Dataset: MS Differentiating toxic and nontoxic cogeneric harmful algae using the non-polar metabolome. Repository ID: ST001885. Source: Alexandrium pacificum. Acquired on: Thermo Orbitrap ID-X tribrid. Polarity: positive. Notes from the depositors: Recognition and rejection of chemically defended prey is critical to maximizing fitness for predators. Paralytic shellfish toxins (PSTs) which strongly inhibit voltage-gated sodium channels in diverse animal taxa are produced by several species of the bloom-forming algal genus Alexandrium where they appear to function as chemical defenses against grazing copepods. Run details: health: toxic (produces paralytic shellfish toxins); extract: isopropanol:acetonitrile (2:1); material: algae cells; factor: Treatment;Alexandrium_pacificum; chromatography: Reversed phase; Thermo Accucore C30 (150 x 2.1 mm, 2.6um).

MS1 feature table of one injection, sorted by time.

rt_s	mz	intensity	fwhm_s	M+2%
159	546.437	7.2e5	7	-
159	439.378	4.5e6	4	-
159	733.465	2.1e6	3	-
159	461.360	2.1e6	3	-
159	517.423	2.1e6	4	-
159	710.593	1.8e6	37	-
159	613.523	1.4e6	26	-
159	675.517	1.3e6	10	-
159	868.570	1.1e6	6	-
159	483.441	1.0e6	7	-
159	655.570	1.0e6	20	-
159	717.528	9.7e5	9	-
159	568.478	9.7e5	2	-
159	812.661	9.6e5	21	-
159	633.507	9.6e5	9	-
159	744.562	7.7e5	7	-
159	786.609	7.4e5	9	-
160	684.484	1.9e6	5	-
160	425.399	1.2e6	7	-
160	477.430	1.1e6	6	-
160	403.357	1.0e6	5	-
160	407.388	1.0e6	8	-
160	497.420	1.0e6	4	-
160	502.410	9.3e5	5	-
160	519.439	8.5e5	4	-
160	633.470	8.3e5	17	-
160	581.514	7.0e5	25	-
160	1879.102	4.3e6	3	73
160	614.536	1.8e6	11	-
160	621.520	1.7e6	3	-
160	976.600	1.5e6	3	-
160	830.578	1.0e6	15	-
160	553.502	9.3e5	17	-
160	572.489	7.8e5	12	-
161	778.477	4.9e6	4	-
161	628.478	4.9e6	4	-
161	708.484	3.6e6	6	-
161	712.572	2.3e6	9	-
161	537.488	1.9e6	4	-
161	580.424	1.6e6	5	-
161	766.583	1.5e6	6	-
161	535.472	1.5e6	12	-
161	770.614	1.4e6	13	-
161	641.555	1.2e6	25	-
161	633.434	1.2e6	3	-
161	826.641	1.0e6	21	-
161	697.581	9.6e5	33	-
161	683.565	9.4e5	39	-
161	593.441	9.3e5	3	-
161	447.420	8.7e5	14	-
161	539.467	8.5e5	28	-
161	798.588	8.5e5	6	-
161	922.560	8.2e5	10	-
161	756.562	7.5e5	8	-
161	609.509	7.3e5	4	-
161	666.567	1.6e6	36	-
161	479.446	1.6e6	12	-
161	754.619	1.4e6	36	-
161	698.593	1.4e6	19	-
161	766.620	1.3e6	33	-
161	567.498	1.0e6	12	-
161	794.651	1.0e6	17	-
161	691.476	1.0e6	3	-
161	579.498	9.3e5	25	-
161	789.571	9.0e5	6	-
161	868.688	8.5e5	15	-
161	666.473	8.4e5	5	-
161	780.599	8.3e5	8	-
161	519.477	7.4e5	12	-
161	668.489	7.1e5	8	-
162	840.620	2.6e6	4	-
162	660.484	1.5e6	9	-
162	712.609	1.4e6	25	-
162	690.473	1.1e6	7	-
162	636.593	1.1e6	10	-
162	784.630	1.0e6	22	-
162	699.560	9.5e5	4	-
162	728.604	9.3e5	21	-
162	669.586	8.8e5	16	-
162	736.609	8.8e5	17	-
163	810.646	1.2e6	24	-
163	480.426	1.1e6	2	-
163	730.583	1.0e6	3	-
163	642.567	9.5e5	24	-
163	840.693	8.2e5	14	-
163	742.620	7.9e5	18	-
163	870.588	8.4e5	3	-
164	423.383	4.6e6	4	-
164	413.266	4.4e6	3	-
164	436.342	3.9e6	3	-
164	478.389	2.4e6	3	-
164	440.410	2.3e6	4	-
164	832.573	1.3e6	2	-
164	810.682	9.3e5	37	-
164	978.667	4.6e6	4	25
164	492.405	1.4e6	4	-
164	792.518	1.3e6	3	-
164	730.526	1.3e6	4	-
164	279.159	1.2e6	4	-
164	589.481	1.2e6	11	-
